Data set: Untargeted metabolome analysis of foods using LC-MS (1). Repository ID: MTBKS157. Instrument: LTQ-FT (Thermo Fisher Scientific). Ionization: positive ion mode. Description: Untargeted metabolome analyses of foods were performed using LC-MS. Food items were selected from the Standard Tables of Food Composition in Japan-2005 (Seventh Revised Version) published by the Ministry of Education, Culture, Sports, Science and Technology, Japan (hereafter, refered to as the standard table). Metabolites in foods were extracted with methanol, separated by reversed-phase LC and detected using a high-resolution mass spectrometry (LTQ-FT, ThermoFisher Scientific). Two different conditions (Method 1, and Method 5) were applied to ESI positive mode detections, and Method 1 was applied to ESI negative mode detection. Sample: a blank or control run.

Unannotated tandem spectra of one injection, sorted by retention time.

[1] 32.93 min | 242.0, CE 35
154.3  5; 155.1  5
200.9  100; 224.1  17

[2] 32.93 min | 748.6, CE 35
238.7  44; 356.2  15
492.8  37; 670.5  49
672.0  13; 701.8  96
702.9  100

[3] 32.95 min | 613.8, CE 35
343.5  44; 407.3  15
489.3  24; 513.9  36
517.1  52; 554.8  100
568.2  78

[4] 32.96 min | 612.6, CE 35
181.2  11; 341.5  33
438.1  15; 472.8  13
499.7  57; 512.7  12
522.9  21; 565.7  23
573.6  22; 595.2  100
596.3  7

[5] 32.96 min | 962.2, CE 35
321.6  28; 594.7  100
854.9  69; 895.6  40

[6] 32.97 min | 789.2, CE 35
478.8  87; 515.0  30
643.3  100; 742.7  63
771.5  50; 774.1  85

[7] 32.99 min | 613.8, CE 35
257.1  31; 289.9  100
460.5  60; 568.3  55
579.0  85

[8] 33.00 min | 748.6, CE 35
546.3  100; 647.3  39
721.8  16; 731.1  86

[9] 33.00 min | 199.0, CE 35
68.8  21; 73.9  5
77.1  4; 80.8  10
83.1  9; 83.9  9
85.8  4; 93.0  13
94.8  21; 97.1  36
100.1  5; 107.0  34
108.1  8; 110.1  13
111.2  12; 114.1  17
121.0  5; 122.8  5
128.2  3; 129.0  3
133.6  4; 135.0  12
136.7  8; 139.0  12
156.9  9; 158.0  100
163.1  25; 164.4  18
171.0  6; 181.1  85

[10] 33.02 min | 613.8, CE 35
337.3  15; 498.8  47
562.0  67; 568.2  54
571.1  40; 579.0  40
584.8  55; 595.1  100

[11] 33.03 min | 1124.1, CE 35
730.6  27; 791.6  36
892.4  46; 991.0  100
996.4  27; 1008.3  68

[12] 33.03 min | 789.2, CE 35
662.1  48; 664.3  59
733.9  26; 771.8  41
777.8  100
